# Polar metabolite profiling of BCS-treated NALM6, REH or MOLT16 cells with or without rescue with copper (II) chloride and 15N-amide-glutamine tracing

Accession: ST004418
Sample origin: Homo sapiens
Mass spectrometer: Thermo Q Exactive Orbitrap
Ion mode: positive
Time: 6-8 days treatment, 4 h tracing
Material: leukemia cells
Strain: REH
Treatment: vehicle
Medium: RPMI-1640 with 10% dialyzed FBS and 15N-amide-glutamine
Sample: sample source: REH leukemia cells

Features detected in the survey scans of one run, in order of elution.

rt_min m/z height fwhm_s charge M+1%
4.10 393.288 7.3e4 13 - -
4.12 137.059 5.4e5 20 - -
4.12 445.951 4.2e5 67 - -
4.12 285.072 3.1e5 78 - -
4.12 155.045 2.4e5 52 - -
4.12 339.025 1.2e5 45 - -
4.12 446.224 1.2e5 13 - -
4.14 162.076 4.4e5 77 - -
4.14 259.081 2.1e5 52 - -
4.14 449.980 1.4e5 41 - -
4.14 72.044 1.2e5 54 - -
4.14 196.043 1.1e5 68 - -
4.14 506.256 9.7e4 28 - -
4.14 154.990 7.6e4 9 - -
4.14 482.905 7.6e4 7 - -
4.14 238.082 7.1e4 9 - -
4.17 272.999 2.1e5 32 - -
4.17 152.118 7.5e4 29 - -
4.17 226.017 7.4e4 32 - -
4.19 338.034 1.7e5 149 - -
4.19 90.108 1.3e5 10 - -
4.19 422.011 9.9e4 12 - -
4.19 446.028 9.8e4 20 - -
4.19 165.996 8.9e4 19 - -
4.22 139.059 3.7e5 20 - -
4.22 491.983 3.0e5 106 - -
4.22 442.037 1.2e5 87 - -
4.22 139.053 1.1e5 23 - -
4.24 127.039 2.0e5 41 - -
4.24 217.082 1.7e5 20 - -
4.24 285.053 9.1e4 26 - -
4.24 446.219 7.7e4 15 - -
4.24 636.996 7.4e4 9 - -
4.24 113.107 7.2e4 12 - -
4.27 124.051 3.4e5 16 - -
4.27 123.100 1.1e5 65 - -
4.27 114.103 1.0e5 9 - -
4.27 173.056 9.8e4 39 - -
4.27 124.095 9.5e4 20 - -
4.29 88.022 1.0e5 103 - -
4.31 180.125 7.4e4 13 - -
4.34 286.091 1.4e5 33 - -
4.36 124.082 3.4e5 15 - -
4.36 270.090 1.9e5 67 - -
4.36 126.094 1.2e5 13 - -
4.36 175.090 8.9e4 12 - -
4.36 281.098 8.9e4 23 - -
4.36 244.081 7.9e4 17 - -
4.36 210.134 7.6e4 20 - -
4.36 171.088 7.4e4 16 - -
4.36 97.040 6.7e4 13 - -
4.39 199.072 9.5e4 28 - -
4.41 124.093 2.2e5 13 - -
4.41 428.950 8.0e4 9 - -
4.41 219.135 7.3e4 10 - -
4.43 362.079 8.2e4 32 - -
4.46 241.154 1.3e5 36 - -
4.46 283.092 1.1e5 36 - -
4.46 355.004 6.7e4 12 - -
4.48 259.092 3.0e5 42 - -
4.48 446.003 2.0e5 10 - -
4.48 116.082 8.8e4 16 - -
4.51 241.082 1.5e5 51 - -
4.51 463.038 1.1e5 42 - -
4.51 128.034 1.1e5 45 - -
4.51 90.218 7.9e4 9 - -
4.53 209.056 3.2e5 28 - -
4.53 282.053 2.8e5 55 - -
4.53 205.109 1.5e5 39 - -
4.53 193.061 1.1e5 52 - -
4.53 306.081 9.1e4 25 - -
4.53 234.097 8.2e4 7 - -
4.56 278.086 2.3e5 20 - -
4.56 225.033 1.7e5 68 - -
4.56 297.064 1.5e5 30 - -
4.56 337.059 8.8e4 6 - -
4.56 334.112 8.6e4 12 - -
4.56 347.107 8.1e4 13 - -
4.58 424.026 4.2e5 46 - -
4.58 287.014 3.7e5 19 - -
4.58 456.035 9.6e4 42 - -
4.58 437.021 8.0e4 25 - -
4.60 284.294 9.2e4 54 - -
4.60 439.037 8.7e4 17 - -
4.63 245.113 1.4e5 112 - -
4.63 186.088 1.1e5 46 - -
4.63 576.004 1.1e5 23 - -
4.63 196.080 1.1e5 84 - -
4.63 183.124 9.9e4 41 - -
4.63 413.959 9.2e4 13 - -
4.63 90.547 8.2e4 12 - -
4.63 184.072 7.0e4 19 - -
4.63 281.139 6.7e4 17 - -
4.65 172.072 1.0e5 22 - -
4.65 251.185 9.9e4 22 - -
4.65 272.033 7.6e4 12 - -
4.68 327.007 1.1e5 41 - -
4.68 158.045 1.0e5 16 - -
4.68 132.066 8.6e4 62 - -
4.68 202.091 6.9e4 13 - -
